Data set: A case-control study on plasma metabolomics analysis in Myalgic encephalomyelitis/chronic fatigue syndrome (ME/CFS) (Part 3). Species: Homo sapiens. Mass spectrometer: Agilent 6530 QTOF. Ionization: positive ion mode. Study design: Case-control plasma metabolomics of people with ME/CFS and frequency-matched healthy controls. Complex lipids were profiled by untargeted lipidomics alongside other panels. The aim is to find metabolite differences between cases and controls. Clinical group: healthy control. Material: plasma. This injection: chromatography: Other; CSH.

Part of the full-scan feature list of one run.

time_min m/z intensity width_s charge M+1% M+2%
8.59 352.106 3.2e3 6 - - -
8.59 302.144 3.1e3 5 - - -
8.60 450.355 2.7e3 16 - - -
8.60 151.094 2.6e3 4 - - -
8.61 695.144 4.7e3 47 - - -
8.61 254.243 4.1e3 10 - - -
8.61 300.150 4.0e3 6 - - -
8.61 206.092 3.4e3 7 - - -
8.61 198.861 2.7e3 29 - - -
8.62 924.016 3.1e3 35 - - -
8.62 548.923 3.0e3 10 - - -
8.63 467.246 2.4e3 9 - - -
8.63 413.265 4.4e3 5 - - -
8.63 200.074 2.7e3 17 - - -
8.64 663.452 3.9e3 40 - - -
8.64 665.659 3.0e3 3 - - -
8.65 239.148 3.0e3 5 - - -
8.65 178.121 2.9e3 21 - - -
8.66 165.114 3.2e3 17 - - -
8.66 508.864 2.5e3 15 - - -
8.67 390.282 2.4e3 16 - - -
8.68 252.226 3.5e3 33 - - -
8.68 788.672 2.8e3 19 - - -
8.68 150.027 2.6e3 10 - - -
8.68 300.144 6.6e3 19 - - -
8.68 302.146 3.6e3 8 - - -
8.68 890.734 2.8e3 6 - - -
8.68 888.763 2.7e3 9 1 63 -
8.68 533.906 2.7e3 35 1 41 -
8.70 606.973 2.6e3 11 - - -
8.71 352.246 3.9e3 18 - - -
8.71 238.210 3.7e3 12 - - -
8.71 283.264 3.0e3 11 - - -
8.71 520.878 2.9e3 4 - - -
8.71 151.096 2.6e3 12 - - -
8.72 464.376 3.5e3 28 - - -
8.72 352.107 3.3e3 6 - - -
8.73 814.691 5.3e3 9 - - -
8.73 778.634 2.9e3 9 - - -
8.74 548.927 3.4e3 22 - - -
8.75 275.275 2.9e3 17 - - -
8.75 178.120 2.8e3 8 - - -
8.76 815.692 3.5e3 13 - - -
8.77 426.200 7.5e3 124 - - -
8.77 206.089 3.8e3 22 - - -
8.77 464.369 3.5e3 4 - - -
8.77 165.109 2.9e3 4 - - -
8.77 890.760 3.3e3 5 1 61 -
8.77 390.283 2.5e3 4 - - -
8.77 436.326 2.4e3 12 - - -
8.78 269.250 3.2e3 17 - - -
8.78 381.288 2.7e3 4 - - -
8.78 254.822 2.6e3 5 - - -
8.79 411.182 3.0e3 19 - - -
8.79 265.142 2.6e3 4 - - -
8.81 250.987 3.8e3 21 - - -
8.81 748.038 3.0e3 40 - - -
8.82 352.110 3.7e3 7 - - -
8.83 122.063 9.9e3 4 - - -
8.83 300.287 4.1e3 11 - - -
8.85 267.255 7.3e3 104 - - -
8.85 302.142 3.5e3 7 - - -
8.85 390.280 3.3e3 4 - - -
8.85 254.242 2.8e3 12 - - -
8.85 205.191 2.7e3 3 - - -
8.86 300.147 5.4e3 9 - - -
8.86 195.125 4.7e3 10 - - -
8.86 256.819 3.2e3 18 - - -
8.86 196.865 3.0e3 5 - - -
8.86 352.251 2.5e3 5 - - -
8.87 138.122 3.3e3 4 - - -
8.88 1055.296 5.4e3 5 1 94 65
8.89 547.926 8.0e3 217 - - -
8.89 1054.294 4.9e3 5 - - -
8.89 242.121 3.7e3 10 - - -
8.89 413.266 3.7e3 4 - - -
8.89 258.098 3.1e3 5 - - -
8.89 195.220 2.4e3 5 - - -
8.90 230.140 3.1e3 11 - - -
8.90 314.777 2.4e3 11 - - -
8.91 453.228 1.0e4 167 1 21 -
8.91 153.136 4.4e3 42 - - -
8.91 464.377 3.5e3 19 - - -
8.92 303.305 4.1e3 10 - - -
8.92 205.188 3.4e3 57 - - -
8.93 551.929 3.7e3 21 - - -
8.93 252.228 3.4e3 10 - - -
8.93 352.107 3.0e3 34 - - -
8.94 840.706 7.1e3 17 - - -
8.94 916.745 5.9e3 14 1 60 -
8.94 752.566 3.1e3 12 - - -
8.94 712.643 3.0e3 7 1 50 -
8.94 936.800 2.7e3 6 - - -
8.96 435.321 5.4e3 10 - - -
8.96 738.654 5.0e3 3 - - -
8.96 136.067 3.3e3 13 - - -
8.97 523.881 5.4e3 127 1 44 -
8.97 841.712 4.4e3 14 1 44 -
8.97 303.308 3.6e3 18 - - -
8.97 352.245 3.4e3 4 - - -
8.97 138.127 4.6e3 4 - - -
8.98 778.634 2.7e3 17 - - -
8.98 502.819 2.4e3 7 - - -
8.99 440.216 6.2e3 124 - - -
8.99 910.752 3.1e3 2 - - -
8.99 200.074 2.8e3 9 - - -
8.99 254.822 2.7e3 12 - - -
8.99 739.649 2.5e3 8 - - -
9.00 302.145 3.2e3 5 - - -
9.01 140.903 2.8e3 15 - - -
9.01 283.264 2.6e3 6 - - -
9.02 300.145 4.6e3 3 - - -
9.02 165.113 2.8e3 15 - - -
9.02 924.016 2.7e3 37 - - -
9.02 695.149 4.1e3 10 - - -
9.04 562.954 4.6e3 6 - - -
9.04 198.863 2.3e3 7 - - -
9.05 848.766 3.4e3 7 1 50 -
9.05 199.172 3.4e3 30 - - -
9.05 834.747 3.1e3 10 1 75 -
9.05 548.927 2.9e3 6 - - -
9.06 764.668 9.5e3 6 - - -
9.06 942.753 8.8e3 7 1 71 31
9.06 242.121 3.9e3 12 - - -
9.06 352.250 3.5e3 5 - - -
9.06 792.691 3.3e3 11 - - -
9.07 228.105 4.2e3 27 - - -
9.07 138.906 4.1e3 77 - - -
9.07 551.924 2.6e3 3 - - -
9.07 963.815 2.3e3 10 - - -
9.07 874.785 4.3e3 11 1 44 27
9.07 895.742 2.5e3 14 1 52 -
9.08 860.764 4.3e3 11 - - -
9.08 166.099 3.0e3 2 - - -
9.08 126.106 2.6e3 8 - - -
9.08 521.892 2.3e3 15 - - -
9.09 551.930 3.7e3 5 - - -
9.09 890.774 3.7e3 7 1 87 -
9.09 258.098 3.2e3 26 - - -
9.10 256.820 3.9e3 12 - - -
9.11 134.099 2.9e3 13 - - -
9.11 962.816 2.9e3 18 - - -
9.12 300.149 4.6e3 11 - - -
9.12 195.121 4.0e3 36 - - -
9.12 283.260 2.8e3 8 - - -
9.12 254.244 2.6e3 4 - - -
9.12 916.762 2.4e3 7 1 80 -
9.12 138.127 3.6e3 11 - - -
9.12 799.697 3.2e3 11 - - -
9.12 242.124 2.8e3 9 - - -
9.12 254.822 2.6e3 13 - - -
9.13 197.177 8.0e3 57 - - -
9.13 242.223 4.9e3 9 - - -
9.13 861.764 2.8e3 12 - - -
9.14 936.800 3.2e3 12 - - -
9.14 302.148 2.9e3 7 - - -
9.14 250.989 2.6e3 3 - - -
9.14 258.816 2.3e3 24 - - -
9.15 435.321 5.2e3 31 - - -
9.15 798.696 4.9e3 11 - - -
9.15 450.356 3.2e3 9 - - -
9.15 390.284 2.7e3 15 - - -
9.15 165.111 2.4e3 2 - - -
9.16 206.089 4.4e3 5 - - -
9.16 153.137 4.1e3 25 - - -
9.16 822.681 2.7e3 7 - - -
9.17 714.602 9.5e3 11 1 56 -
9.17 352.247 4.1e3 5 - - -
9.17 894.753 3.0e3 4 - - -
9.17 872.767 2.5e3 2 - - -
9.17 592.953 2.5e3 20 - - -
9.17 533.901 2.5e3 3 - - -
9.17 159.026 2.3e3 7 - - -
9.17 281.166 2.3e3 12 - - -
9.17 886.784 1.0e4 8 1 58 27
9.17 901.805 5.8e3 8 - - -
9.17 821.666 4.5e3 6 - - -
9.17 314.777 3.4e3 4 - - -
9.17 548.922 3.2e3 7 - - -
9.17 858.744 2.8e3 4 1 52 -
9.17 741.609 2.7e3 6 - - -
9.18 936.787 2.8e3 7 - - -
9.18 167.152 2.4e3 18 - - -
9.19 566.944 4.0e3 35 - - -
9.19 151.096 2.8e3 14 - - -
9.20 900.800 8.0e3 9 - - -
9.20 369.351 7.7e3 8 - - -
9.20 784.677 4.4e3 11 1 70 -
9.20 921.756 3.4e3 14 - - -
9.20 238.212 2.9e3 5 - - -
9.21 300.286 5.0e3 26 - - -
9.21 752.566 2.6e3 11 - - -
9.21 450.360 2.3e3 10 - - -
9.22 770.669 2.3e3 10 - - -
9.23 228.108 3.6e3 6 - - -
9.23 198.860 3.0e3 9 - - -
9.24 199.173 4.1e3 12 - - -
9.24 352.110 3.2e3 3 - - -
9.24 1003.843 3.0e3 5 1 44 -
9.24 254.245 2.5e3 4 - - -
9.25 844.727 9.4e3 8 - - -
9.25 206.089 3.4e3 9 - - -
9.25 464.372 3.2e3 3 - - -
9.26 860.749 3.9e3 3 - - -
9.26 200.075 3.1e3 9 - - -
9.26 136.071 3.0e3 5 - - -
9.26 178.120 2.8e3 19 - - -
9.26 847.681 4.5e3 9 - - -
9.26 252.227 3.9e3 19 - - -
9.26 989.835 3.5e3 17 - - -
9.26 166.097 2.4e3 7 - - -
9.27 968.771 4.8e3 8 1 82 -
9.27 1129.311 4.1e3 5 1 100 64
9.27 230.140 3.9e3 15 - - -
9.28 926.815 1.0e4 11 1 61 27
9.28 884.769 3.0e3 5 1 65 -
9.29 913.799 9.9e3 13 1 39 -
9.29 962.816 4.2e3 7 - - -
9.29 1128.312 3.6e3 5 1 112 -
9.29 848.688 3.2e3 3 - - -
9.30 138.126 4.6e3 15 - - -
9.30 845.735 2.8e3 6 - - -
9.30 977.837 2.6e3 6 - - -
9.30 924.005 2.6e3 4 - - -
9.30 942.755 2.4e3 6 - - -
9.31 369.354 2.6e3 4 - - -
9.31 874.706 4.1e3 3 - - -
9.31 381.285 3.4e3 27 - - -
9.31 944.773 3.0e3 9 - - -
9.31 283.264 2.7e3 6 - - -
9.32 911.786 2.5e3 8 - - -
9.32 219.204 2.4e3 5 - - -
9.33 302.144 3.8e3 21 - - -
9.33 976.832 3.4e3 10 - - -
9.34 778.641 3.3e3 11 - - -
9.34 256.818 2.9e3 13 - - -
9.34 250.987 2.5e3 13 - - -
9.35 236.165 4.6e3 5 - - -
9.35 963.814 3.3e3 7 - - -
9.35 533.907 2.9e3 15 - - -
9.35 804.708 2.5e3 4 1 63 -
9.36 886.754 6.8e3 7 1 77 -
9.36 194.117 5.8e3 60 - - -
9.36 988.831 4.9e3 19 - - -
9.36 413.264 4.6e3 19 - - -
9.36 230.139 4.0e3 14 - - -
9.36 1002.846 3.8e3 18 - - -
9.36 663.454 3.3e3 12 - - -
9.36 606.974 3.2e3 8 1 56 -
9.36 196.864 2.7e3 32 - - -
9.36 765.579 5.2e3 22 - - -
9.36 254.241 3.6e3 14 - - -
9.36 956.820 3.0e3 5 - - -
9.36 925.797 2.5e3 5 - - -
9.37 804.707 2.7e3 9 1 59 -
9.37 915.677 2.4e3 3 - - -
9.37 281.162 2.4e3 3 - - -
9.38 900.731 6.8e3 6 - - -
9.38 888.778 3.1e3 8 - - -
9.38 136.065 2.9e3 9 - - -
9.38 258.101 2.8e3 12 - - -
9.39 165.112 2.5e3 14 - - -
9.40 188.054 5.7e3 22 - - -
9.40 967.832 3.3e3 8 - - -
9.40 150.028 2.6e3 18 - - -
9.41 936.793 5.8e3 8 1 83 -
9.41 198.862 2.4e3 30 - - -
9.41 863.693 7.5e3 4 1 69 32
9.43 907.731 1.0e4 6 1 66 22
9.43 830.721 3.8e3 11 - - -
9.43 520.884 3.5e3 113 - - -
9.43 550.628 3.1e3 19 - - -
9.43 548.933 2.4e3 4 - - -
9.44 200.072 2.6e3 6 - - -
9.45 765.587 4.2e3 3 - - -
9.45 548.924 2.8e3 11 - - -
9.45 352.111 2.6e3 6 - - -
9.45 175.214 2.4e3 3 - - -
9.46 873.696 6.5e3 17 - - -
9.46 910.776 4.3e3 17 - - -
9.46 535.907 4.1e3 5 - - -
9.46 352.246 3.9e3 13 - - -
9.46 971.787 3.6e3 7 1 72 -
9.46 1028.862 3.2e3 10 1 72 -
9.46 752.570 3.0e3 6 - - -
9.46 949.740 2.9e3 7 - - -
9.46 824.768 2.4e3 4 - - -
9.46 454.233 2.3e3 6 - - -
9.46 740.674 5.8e3 6 1 52 -
9.46 1014.846 4.6e3 10 1 85 -
9.46 871.746 4.3e3 14 - - -
9.47 953.834 8.7e3 18 1 48 -
9.47 195.125 4.5e3 3 - - -
9.47 810.751 4.2e3 5 1 46 -
9.47 968.775 4.1e3 5 1 95 -
9.48 464.374 3.7e3 22 - - -
9.48 874.717 3.2e3 5 1 52 -
9.49 900.749 3.3e3 7 - - -
9.49 925.784 2.7e3 5 - - -
9.49 283.261 2.4e3 8 - - -
9.50 178.119 2.4e3 13 - - -
9.51 197.176 8.4e3 50 - - -
9.51 850.783 6.5e3 6 1 76 22
9.51 134.098 3.1e3 6 - - -
9.51 606.974 3.0e3 42 1 51 -
9.51 205.187 3.0e3 11 - - -
9.51 252.226 2.9e3 6 - - -
9.51 822.751 2.8e3 5 - - -
9.51 281.164 2.3e3 8 - - -
9.52 751.562 8.5e3 98 - - -
9.52 242.224 5.7e3 30 - - -
9.52 834.751 4.5e3 7 - - -
9.52 941.835 2.4e3 8 - - -
9.53 856.738 8.9e3 9 1 70 -
9.53 300.145 5.8e3 43 - - -
9.53 798.670 3.2e3 8 1 61 -
9.53 664.458 2.5e3 12 - - -
9.54 206.089 4.1e3 12 - - -
9.54 831.721 2.4e3 15 - - -
9.54 198.181 2.4e3 13 - - -
9.54 200.075 2.4e3 5 - - -
9.55 551.928 4.0e3 38 - - -
9.55 153.137 3.6e3 6 - - -
9.55 199.173 3.4e3 17 - - -
9.55 254.241 3.2e3 9 - - -
9.55 140.903 2.6e3 41 - - -
9.55 494.410 2.3e3 6 - - -
9.56 797.665 6.3e3 6 - - -
9.56 848.761 5.7e3 8 - - -
9.56 835.751 2.8e3 7 - - -
9.56 508.867 2.4e3 4 - - -
9.56 413.267 4.2e3 13 - - -
9.56 663.450 3.4e3 6 1 61 -
9.56 941.820 2.3e3 3 - - -
9.57 882.753 5.3e3 11 1 73 41
9.57 480.399 3.8e3 3 - - -
9.57 136.068 2.9e3 7 - - -
9.58 874.782 9.2e3 6 1 73 -
9.58 662.587 5.8e3 6 1 49 -
9.58 533.910 2.9e3 17 - - -
9.58 839.653 2.6e3 6 - - -
9.58 746.683 2.4e3 6 - - -
9.59 860.764 8.4e3 6 1 49 -
9.59 303.306 3.1e3 8 - - -
9.59 196.863 2.6e3 7 - - -
9.60 228.104 3.7e3 9 - - -
9.60 993.855 2.7e3 7 - - -
9.61 860.771 7.4e3 7 - - -
9.61 350.250 2.8e3 6 - - -
9.61 949.787 3.8e3 9 - - -
9.62 925.731 7.3e3 7 - - -
9.62 352.250 5.0e3 14 - - -
9.63 1005.866 7.2e3 8 1 65 -
9.63 138.126 3.4e3 24 - - -
9.63 1202.331 2.9e3 5 1 118 -
9.64 303.310 3.0e3 12 - - -
9.64 390.281 2.5e3 15 - - -
9.65 970.787 7.1e3 7 1 90 -
9.65 944.777 7.1e3 5 1 71 -
9.65 1204.329 4.7e3 6 1 67 45
9.65 256.820 3.3e3 18 - - -
9.65 907.658 2.8e3 4 - - -
9.65 258.101 2.7e3 7 - - -
9.66 195.122 4.4e3 18 - - -
9.66 302.146 3.6e3 17 - - -
9.66 150.027 3.2e3 13 - - -
9.66 338.091 3.2e3 4 - - -
9.67 866.675 3.2e3 6 1 38 -
9.67 973.799 2.4e3 6 - - -
9.68 821.738 2.4e3 5 - - -
9.69 865.674 3.5e3 7 - - -
9.69 1040.864 2.6e3 5 1 47 -
9.70 302.142 3.2e3 3 - - -
9.70 972.798 3.2e3 6 - - -
9.70 744.665 6.7e3 6 1 66 -
9.70 709.535 3.4e3 6 - - -
9.70 136.066 3.1e3 12 - - -
9.70 809.757 2.5e3 5 1 48 -
9.71 730.649 5.8e3 7 1 66 -
9.71 716.616 3.9e3 3 - - -
9.71 863.771 2.9e3 6 - - -
9.71 781.708 2.5e3 6 - - -
9.72 381.288 3.0e3 10 - - -
9.73 778.604 3.3e3 5 - - -
9.73 508.864 2.7e3 5 - - -
9.73 695.564 2.3e3 7 - - -
9.74 715.614 7.4e3 6 - - -
9.74 874.770 6.6e3 10 - - -
9.74 254.241 3.6e3 9 - - -
9.74 878.716 3.1e3 2 1 47 -
9.75 913.801 1.0e4 12 - - -
9.75 188.057 3.4e3 3 - - -
9.75 893.710 2.3e3 7 - - -
9.75 808.750 5.0e3 7 - - -
9.75 275.277 3.7e3 13 - - -
9.75 691.611 3.1e3 6 - - -
9.75 671.576 3.1e3 6 - - -
9.76 694.561 8.3e3 6 - - -
9.76 891.686 5.3e3 8 1 63 -
9.76 238.211 3.6e3 31 - - -
